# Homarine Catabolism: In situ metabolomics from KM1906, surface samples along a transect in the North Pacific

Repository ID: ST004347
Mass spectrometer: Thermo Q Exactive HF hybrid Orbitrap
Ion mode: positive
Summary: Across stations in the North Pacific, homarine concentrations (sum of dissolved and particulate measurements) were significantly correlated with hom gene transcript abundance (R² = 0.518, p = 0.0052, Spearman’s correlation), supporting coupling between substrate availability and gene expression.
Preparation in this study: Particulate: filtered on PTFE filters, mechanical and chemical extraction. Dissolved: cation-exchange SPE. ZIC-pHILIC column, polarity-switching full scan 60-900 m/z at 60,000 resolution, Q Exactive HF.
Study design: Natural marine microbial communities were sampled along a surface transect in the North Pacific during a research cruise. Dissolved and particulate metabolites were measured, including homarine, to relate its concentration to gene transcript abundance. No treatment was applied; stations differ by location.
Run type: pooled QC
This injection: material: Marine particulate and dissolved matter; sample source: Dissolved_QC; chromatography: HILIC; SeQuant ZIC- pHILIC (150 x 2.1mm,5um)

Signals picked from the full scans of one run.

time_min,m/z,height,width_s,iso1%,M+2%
14.28,533.351,1.9e4,11,-,-
14.29,607.870,2.8e4,15,-,-
14.29,497.832,2.5e4,7,-,-
14.29,218.975,2.0e4,34,-,-
14.29,445.949,1.9e4,13,-,-
14.31,278.862,3.3e4,27,-,-
14.31,502.787,2.8e4,8,-,-
14.31,261.943,1.9e4,22,-,-
14.31,431.385,1.9e4,37,-,-
14.32,373.950,4.4e4,35,-,-
14.32,264.884,3.1e4,9,-,-
14.34,306.852,2.0e4,5,-,-
14.35,420.878,4.8e4,11,-,-
14.35,342.901,2.9e4,11,-,-
14.35,249.185,1.9e4,18,-,-
14.37,112.062,1.0e5,16,-,-
14.37,378.906,6.1e4,13,-,-
14.37,498.855,4.8e4,15,37,-
14.37,284.870,4.4e4,9,-,-
14.37,618.804,2.6e4,6,-,-
14.37,190.957,2.3e4,205,-,-
14.37,153.128,2.1e4,80,-,-
14.37,258.207,1.9e4,27,-,-
14.37,142.996,1.9e4,17,-,-
14.37,159.022,1.8e4,8,-,-
14.39,268.104,4.4e4,96,-,-
14.39,180.895,2.5e4,8,-,-
14.39,442.860,2.3e4,8,-,-
14.39,211.097,2.2e4,42,-,-
14.39,576.833,2.0e4,11,-,-
14.39,114.067,1.8e4,21,-,-
14.40,204.913,3.0e4,11,-,-
14.40,148.061,2.0e4,35,-,-
14.40,121.102,1.9e4,67,-,-
14.43,134.967,2.7e4,28,-,-
14.43,84.081,1.9e4,6,-,-
14.45,456.884,3.1e4,23,-,-
14.46,272.970,6.5e4,111,-,-
14.46,300.928,3.6e4,63,-,-
14.46,156.949,2.8e4,29,-,-
14.46,215.164,2.1e4,41,-,-
14.46,224.100,2.1e4,17,-,-
14.48,140.959,3.0e4,78,-,-
14.50,680.481,1.8e4,7,-,-
14.50,294.207,1.8e4,47,-,-
14.51,240.919,1.9e4,76,-,-
14.53,60.058,9.7e4,10,-,-
14.53,132.066,2.0e4,42,-,-
14.54,109.065,2.0e4,48,-,-
14.56,234.918,2.7e4,40,-,-
14.56,232.912,2.3e4,37,-,-
14.56,115.051,2.1e4,33,-,-
14.58,144.928,3.9e4,90,-,-
14.58,356.881,3.4e4,40,-,-
14.58,272.143,2.6e4,42,-,-
14.58,284.295,2.3e4,161,-,-
14.58,294.952,2.1e4,20,-,-
14.58,72.045,1.9e4,43,-,-
14.59,278.903,7.0e4,91,-,-
14.59,157.074,4.0e4,35,-,-
14.59,145.979,2.0e4,23,-,-
14.61,300.885,3.5e4,36,-,-
14.61,93.045,2.1e4,85,-,-
14.61,338.870,1.8e4,12,-,-
14.62,89.108,5.2e4,140,-,-
14.62,352.909,3.8e4,36,-,-
14.62,112.980,2.5e4,39,-,-
14.62,114.111,1.8e4,15,-,-
14.64,475.894,3.3e4,81,-,-
14.64,680.481,2.0e4,52,-,-
14.64,178.058,1.8e4,28,-,-
14.65,452.881,2.1e4,27,-,-
14.67,478.866,5.4e4,91,-,-
14.67,237.911,2.0e4,63,-,-
14.67,356.280,1.9e4,69,-,-
14.69,123.081,2.1e4,92,-,-
14.69,159.077,2.0e4,12,-,-
14.70,261.121,3.4e4,80,-,-
14.70,365.106,2.1e4,82,-,-
14.70,124.040,1.9e4,10,-,-
14.73,60.058,8.7e4,6,-,-
14.75,274.932,3.4e4,68,-,-
14.75,110.060,2.0e4,109,-,-
14.78,178.123,2.4e4,88,-,-
14.80,234.077,6.1e4,97,-,-
14.80,384.403,2.5e4,143,-,-
14.80,195.138,1.9e4,21,-,-
14.81,103.956,6.9e4,779,-,-
14.83,60.058,9.8e4,7,-,-
14.83,164.128,2.3e4,58,-,-
14.83,482.837,1.8e4,25,-,-
14.84,178.058,2.2e4,20,-,-
14.84,73.040,1.9e4,12,-,-
14.86,475.298,1.8e4,15,-,-
14.91,288.253,1.8e4,29,-,-
14.92,504.884,1.9e4,11,-,-
14.94,124.040,1.8e4,11,-,-
14.96,105.045,2.6e4,24,-,-
14.99,149.014,2.3e4,110,-,-
14.99,200.201,1.9e4,13,-,-
14.99,102.067,1.9e4,32,-,-
14.99,119.040,1.9e4,9,-,-
14.99,109.065,1.8e4,24,-,-
15.02,211.097,2.3e4,123,-,-
15.02,383.877,2.2e4,76,-,-
15.02,72.045,2.1e4,12,-,-
15.02,60.067,2.1e4,45,-,-
15.05,238.035,3.3e4,18,-,-
15.05,355.369,2.6e4,229,-,-
15.05,185.154,2.4e4,201,-,-
15.05,149.117,2.0e4,129,-,-
15.06,150.113,1.9e4,16,-,-
15.11,203.139,2.1e4,14,-,-
15.13,186.185,1.8e4,14,-,-
15.16,268.250,2.1e4,62,-,-
15.18,156.077,2.8e4,86,-,-
15.19,148.061,2.2e4,6,-,-
15.21,375.938,2.0e4,47,-,-
15.21,366.373,1.8e4,55,-,-
15.22,85.052,3.9e4,24,-,-
15.22,354.099,2.1e4,173,-,-
15.22,109.076,2.0e4,38,-,-
15.24,96.056,4.5e4,17,-,-
15.24,107.061,2.1e4,8,-,-
15.24,126.970,1.8e4,17,-,-
15.24,113.046,1.8e4,10,-,-
15.25,120.056,4.1e4,13,-,-
15.25,158.097,2.1e4,120,-,-
15.25,144.081,1.9e4,11,-,-
15.25,162.907,1.8e4,42,-,-
15.27,108.045,2.4e4,29,-,-
15.27,316.189,2.0e4,67,-,-
15.29,77.039,3.5e4,33,-,-
15.29,122.060,1.9e4,51,-,-
15.29,452.881,1.8e4,37,-,-
15.30,304.248,2.4e4,185,-,-
15.30,482.837,1.8e4,38,-,-
15.32,382.877,7.0e4,185,-,-
15.32,401.887,5.3e4,91,-,-
15.32,218.937,4.6e4,91,-,-
15.32,660.816,2.3e4,25,-,-
15.32,147.081,2.3e4,31,-,-
15.32,138.066,1.9e4,22,-,-
15.32,239.149,1.9e4,28,-,-
15.32,164.107,1.9e4,17,-,-
15.33,152.057,2.5e4,95,-,-
15.33,294.952,2.1e4,37,-,-
15.33,125.082,2.0e4,38,-,-
15.33,180.045,1.8e4,96,-,-
15.33,493.328,1.8e4,8,-,-
15.36,471.936,2.1e4,23,-,-
15.38,239.128,2.3e4,98,-,-
15.38,124.040,2.0e4,72,-,-
15.38,444.895,1.9e4,21,-,-
15.38,153.128,1.8e4,38,-,-
15.38,295.973,1.8e4,4,-,-
15.39,105.045,2.8e4,54,-,-
15.39,213.185,1.8e4,33,-,-
15.41,536.166,2.5e4,39,-,-
15.43,224.946,2.4e4,132,-,-
15.44,230.085,1.8e4,11,-,-
15.46,96.958,2.1e4,47,-,-
15.50,60.058,9.1e4,6,-,-
15.52,381.881,2.0e4,35,-,-
15.58,504.884,2.2e4,33,-,-
15.58,140.082,1.9e4,44,-,-
15.61,249.961,2.8e4,99,-,-
15.61,154.086,1.8e4,75,-,-
15.61,547.916,1.8e4,68,-,-
15.63,230.248,2.3e4,120,-,-
15.65,60.067,2.1e4,40,-,-
15.65,288.253,1.8e4,57,-,-
15.66,479.865,2.1e4,44,-,-
15.66,178.058,2.1e4,9,-,-
15.66,674.856,2.0e4,24,-,-
15.69,381.881,1.9e4,17,-,-
15.75,142.996,1.9e4,37,-,-
15.77,471.936,2.0e4,9,-,-
15.79,132.965,2.6e4,174,-,-
15.79,96.958,2.4e4,5,-,-
15.82,493.328,1.8e4,41,-,-
15.82,137.984,1.8e4,7,-,-
15.85,495.935,2.8e4,137,-,-
15.86,518.902,4.0e4,150,-,-
15.86,165.091,1.9e4,95,-,-
15.88,105.070,2.1e4,84,-,-
15.88,132.066,1.9e4,67,-,-
15.90,230.085,3.5e4,19,-,-
15.90,169.086,3.0e4,17,-,-
15.90,330.264,1.9e4,22,-,-
15.93,96.056,4.6e4,16,-,-
15.93,120.056,4.1e4,19,-,-
15.94,159.022,2.9e4,9,-,-
15.96,85.052,4.1e4,17,-,-
15.99,89.072,3.9e4,92,-,-
15.99,157.122,2.2e4,41,-,-
15.99,327.078,1.9e4,44,-,-
15.99,70.041,1.8e4,23,-,-
16.01,252.109,2.1e4,81,-,-
16.01,224.100,1.8e4,24,-,-
16.02,186.185,1.9e4,72,-,-
16.02,113.046,1.8e4,17,-,-
16.02,216.196,1.8e4,9,-,-
16.05,93.045,2.3e4,26,-,-
16.05,141.139,2.1e4,73,-,-
16.05,112.087,1.8e4,37,-,-
16.05,471.936,1.8e4,8,-,-
16.07,288.254,2.0e4,44,-,-
16.07,213.185,1.9e4,48,-,-
16.07,84.045,1.8e4,4,-,-
16.08,193.159,2.3e4,152,-,-
16.10,197.154,2.0e4,71,-,-
16.10,125.082,2.0e4,35,-,-
16.12,244.933,3.2e4,116,-,-
16.12,149.117,2.2e4,31,-,-
16.12,132.965,2.1e4,20,-,-
16.12,230.085,1.9e4,67,-,-
16.12,180.045,1.8e4,39,-,-
16.13,121.101,2.0e4,91,-,-
16.13,347.883,1.9e4,73,-,-
16.13,159.077,1.8e4,6,-,-
16.13,127.112,1.8e4,75,-,-
16.15,208.021,2.3e4,78,-,-
16.15,271.227,2.2e4,38,-,-
16.15,149.014,2.1e4,47,-,-
16.15,273.254,2.1e4,49,-,-
16.15,243.207,2.1e4,54,-,-
16.15,140.144,2.0e4,33,-,-
16.15,138.066,1.8e4,12,-,-
16.19,352.260,1.9e4,37,-,-
16.21,140.107,1.9e4,27,-,-
16.21,194.005,1.9e4,17,-,-
16.22,183.018,2.7e4,179,-,-
16.24,133.097,3.5e4,61,-,-
16.24,573.913,3.0e4,145,-,-
16.24,115.087,1.9e4,47,-,-
16.24,114.067,1.8e4,38,-,-
16.27,503.865,2.3e4,19,-,-
16.27,312.041,1.9e4,34,-,-
16.29,362.929,2.9e4,148,-,-
16.29,521.359,2.9e4,124,-,-
16.29,513.946,2.8e4,118,-,-
16.29,517.905,2.3e4,139,-,-
16.29,245.194,2.1e4,50,-,-
16.29,344.892,1.9e4,10,-,-
16.30,113.035,2.1e4,87,-,-
16.30,255.232,1.8e4,20,-,-
16.32,181.015,5.9e4,167,-,-
16.32,179.990,1.9e4,75,-,-
16.33,123.067,2.0e4,69,-,-
16.33,172.153,1.8e4,42,-,-
16.33,329.280,1.8e4,28,-,-
16.35,202.144,1.9e4,95,-,-
16.35,90.056,1.8e4,59,-,-
16.38,597.879,2.0e4,11,-,-
16.41,245.194,1.9e4,42,-,-
16.43,295.973,2.2e4,120,-,-
16.48,475.298,2.2e4,45,-,-
16.49,142.939,2.1e4,22,-,-
16.51,392.960,5.7e4,146,-,-
16.51,578.868,3.6e4,148,-,-
16.52,178.058,2.0e4,7,-,-
16.54,189.114,1.9e4,59,-,-
16.54,149.117,1.9e4,21,-,-
16.54,188.958,1.8e4,17,-,-
16.60,194.005,2.2e4,108,-,-
16.60,234.134,1.9e4,43,-,-
16.62,97.051,3.1e4,21,-,-
16.63,85.052,7.1e4,8,-,-
16.63,96.056,6.1e4,14,-,-
16.63,69.045,5.1e4,24,-,-
16.63,120.056,4.9e4,19,-,-
16.63,159.022,4.6e4,7,-,-
16.63,86.097,3.0e4,15,-,-
16.63,113.046,2.7e4,19,-,-
16.63,460.855,2.0e4,12,-,-
16.65,105.045,3.1e4,214,-,-
16.65,70.041,2.7e4,14,-,-
16.65,125.082,2.3e4,67,-,-
16.65,108.045,2.3e4,31,-,-
16.65,107.061,2.3e4,14,-,-
16.66,96.045,6.2e4,23,-,-
16.66,121.051,1.9e4,7,-,-
16.68,164.128,5.1e4,26,-,-
16.68,604.821,2.0e4,21,-,-
16.68,224.100,1.8e4,29,-,-
16.73,162.009,2.4e4,95,-,-
16.73,355.369,2.2e4,108,-,-
16.73,230.065,1.9e4,74,-,-
16.74,149.014,1.9e4,12,-,-
16.76,393.958,3.6e4,50,-,-
16.76,240.040,2.3e4,26,-,-
16.76,272.143,2.2e4,117,-,-
16.76,100.087,2.1e4,91,-,-
16.77,500.891,3.7e4,103,-,-
16.77,123.081,2.0e4,47,-,-
16.77,503.865,1.9e4,44,-,-
16.79,140.986,5.0e4,37,-,-
16.79,126.970,3.1e4,39,-,-
16.79,352.260,2.0e4,41,-,-
16.80,98.061,2.2e4,43,-,-
16.80,381.881,2.2e4,45,-,-
16.80,315.301,1.9e4,11,-,-
16.82,127.076,2.1e4,324,-,-
16.82,329.280,2.1e4,15,-,-
16.82,186.185,1.9e4,52,-,-
16.82,84.045,1.8e4,17,-,-
16.82,499.894,1.8e4,20,-,-
16.83,469.939,8.5e4,186,-,-
16.83,140.082,2.5e4,95,-,-
16.83,384.403,2.1e4,64,-,-
16.87,142.996,2.0e4,72,-,-
16.87,324.077,1.9e4,66,-,-
16.87,356.280,1.8e4,26,-,-
16.87,288.290,1.8e4,27,-,-
16.88,122.060,2.4e4,60,-,-
16.88,227.212,2.1e4,88,-,-
16.88,312.987,1.9e4,9,-,-
16.90,582.839,3.6e4,116,-,-
16.90,321.914,2.8e4,56,-,-
16.90,493.328,2.1e4,28,-,-
16.91,577.872,2.1e4,65,-,-
16.91,471.936,1.9e4,57,-,-
16.93,123.067,2.2e4,5,-,-
16.93,595.882,1.9e4,19,-,-
16.93,102.067,1.9e4,69,-,-
16.93,581.843,1.8e4,23,-,-
16.98,522.873,2.6e4,48,-,-
16.98,674.856,2.5e4,55,-,-
16.98,444.895,2.1e4,83,-,-
16.98,112.980,1.9e4,21,-,-
16.99,89.071,3.4e4,8,-,-
16.99,142.939,2.1e4,9,-,-
17.01,596.879,4.1e4,142,40,-
17.01,73.040,2.1e4,78,-,-
17.01,138.066,1.8e4,25,-,-
17.02,547.916,2.1e4,100,-,-
17.02,383.877,2.0e4,42,-,-
17.04,468.942,3.1e4,71,-,-
17.08,188.958,2.1e4,67,-,-
17.08,179.990,2.1e4,85,-,-
17.08,499.894,1.9e4,33,-,-
17.10,167.987,2.8e4,253,-,-
17.10,153.077,2.1e4,13,-,-
17.10,193.159,2.0e4,28,-,-
17.12,72.045,2.1e4,154,-,-
17.12,180.045,1.9e4,38,-,-
17.13,352.909,2.0e4,36,-,-
17.15,397.916,5.4e4,186,-,-
17.15,181.997,4.0e4,180,-,-
17.15,398.913,3.6e4,176,-,-
17.15,357.973,3.5e4,135,-,-
17.15,402.885,3.4e4,93,-,-
17.15,591.923,2.3e4,134,-,-
17.16,318.939,6.0e4,176,-,-
17.16,440.907,3.0e4,124,-,-
17.16,240.919,2.3e4,21,-,-
17.18,435.951,3.4e4,46,-,-
17.18,100.087,2.5e4,143,-,-
17.18,419.316,1.8e4,66,-,-
17.19,470.938,3.0e4,140,-,-
17.19,344.892,2.3e4,60,-,-
17.19,109.065,2.3e4,60,-,-
17.21,147.081,2.3e4,25,-,-
17.23,121.102,2.4e4,78,-,-
17.23,493.328,2.2e4,23,-,-
17.23,224.946,2.1e4,61,-,-
17.23,203.128,2.0e4,11,-,-
17.24,473.898,3.2e4,49,-,-
17.24,656.845,2.7e4,50,-,-
17.24,476.891,2.5e4,45,-,-
17.24,234.918,2.2e4,55,-,-
17.26,345.887,2.9e4,59,-,-
17.26,600.850,2.6e4,122,-,-
17.26,452.881,2.3e4,17,-,-
17.26,183.138,2.0e4,35,-,-
17.26,272.143,1.8e4,32,-,-
17.27,322.910,8.8e4,186,-,-
17.27,422.870,4.1e4,78,-,-
17.27,300.885,2.4e4,92,-,-
17.27,96.958,2.0e4,28,-,-
17.27,340.349,1.9e4,41,-,-
17.29,395.920,6.7e4,186,-,-
17.29,390.964,6.6e4,158,-,-
17.29,232.912,2.6e4,43,-,-
17.29,60.067,2.3e4,76,-,-
17.29,274.932,2.3e4,24,-,-
17.30,190.957,2.1e4,14,-,-
17.32,304.900,4.6e4,52,-,-
17.32,504.862,3.5e4,142,-,-
17.32,552.871,3.1e4,52,-,-
17.32,351.938,1.8e4,18,-,-
17.34,399.891,5.8e4,184,-,-
17.34,250.051,2.0e4,33,-,-
17.34,191.968,1.9e4,27,-,-
17.35,154.986,2.6e4,231,-,-
17.35,239.128,2.1e4,36,-,-
17.37,230.917,6.8e4,46,-,-
17.37,183.010,2.5e4,161,-,-
17.37,227.212,2.3e4,23,-,-
